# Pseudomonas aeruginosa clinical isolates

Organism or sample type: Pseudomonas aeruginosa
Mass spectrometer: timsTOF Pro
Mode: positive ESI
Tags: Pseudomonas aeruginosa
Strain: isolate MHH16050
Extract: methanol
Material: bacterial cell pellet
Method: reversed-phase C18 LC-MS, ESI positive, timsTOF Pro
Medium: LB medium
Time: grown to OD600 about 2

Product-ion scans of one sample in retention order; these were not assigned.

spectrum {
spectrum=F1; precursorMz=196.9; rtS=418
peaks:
55.8 (9), 70.7 (100), 72.7 (43), 98.5 (28), 100.5 (16),
124.3 (19), 141.2 (11), 154.1 (21), 169.1 (27), 196.9 (51)
}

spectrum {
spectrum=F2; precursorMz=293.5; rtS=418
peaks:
70.7 (100), 72.7 (13), 84.6 (18), 84.6 (14), 86.6 (10),
91.5 (12), 105.4 (10), 110.4 (11), 120.3 (28), 136.2 (33)
}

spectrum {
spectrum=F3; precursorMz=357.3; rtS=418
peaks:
56.8 (18), 70.7 (100), 84.6 (73), 84.6 (83), 86.6 (67),
102.4 (18), 115.4 (28), 129.3 (39), 148.1 (17), 225.9 (18)
}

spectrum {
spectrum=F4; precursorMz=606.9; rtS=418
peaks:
70.7 (41), 72.7 (6), 130.2 (7), 136.2 (15), 147.1 (11),
169.1 (10), 196.9 (25), 243.9 (100), 244.9 (14), 606.9 (18)
}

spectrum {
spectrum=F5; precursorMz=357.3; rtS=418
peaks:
70.7 (100), 84.6 (80), 84.6 (79), 86.6 (73), 102.4 (21),
115.4 (35), 129.3 (66), 130.2 (17), 148.1 (21), 225.9 (22)
}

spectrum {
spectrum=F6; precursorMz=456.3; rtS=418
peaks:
70.7 (89), 84.6 (27), 86.6 (5), 102.4 (6), 169.1 (6),
194.9 (5), 212.9 (5), 214.9 (100), 215.9 (10), 240.8 (3)
}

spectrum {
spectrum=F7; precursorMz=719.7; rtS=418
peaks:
70.7 (93), 84.6 (17), 84.6 (46), 86.6 (18), 101.5 (26),
115.4 (30), 129.3 (19), 225.9 (31), 487.8 (79), 719.7 (100)
}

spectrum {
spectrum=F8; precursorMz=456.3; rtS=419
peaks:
70.7 (42), 84.6 (11), 169.1 (5), 212.9 (4), 214.9 (100),
215.9 (10)
}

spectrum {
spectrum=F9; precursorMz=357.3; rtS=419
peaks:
70.7 (100), 84.6 (85), 84.6 (75), 86.6 (97), 102.4 (21),
115.4 (36), 129.3 (62), 130.2 (23), 148.1 (26), 225.9 (20)
}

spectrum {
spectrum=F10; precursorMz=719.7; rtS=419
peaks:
70.7 (98), 84.6 (18), 84.6 (37), 86.6 (19), 115.4 (24),
129.3 (22), 225.9 (29), 487.8 (69), 488.8 (19), 719.7 (100)
}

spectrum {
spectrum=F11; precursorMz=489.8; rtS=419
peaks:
70.7 (100), 86.6 (11), 120.3 (43), 130.2 (8), 147.1 (11),
216.9 (25), 243.9 (21), 244.9 (16), 341.2 (20), 489.8 (7)
}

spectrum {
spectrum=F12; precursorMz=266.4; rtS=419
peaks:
55.8 (20), 57.8 (15), 70.7 (41), 71.7 (14), 72.7 (100),
84.6 (16), 103.4 (17), 104.4 (13), 120.3 (40), 121.3 (22)
}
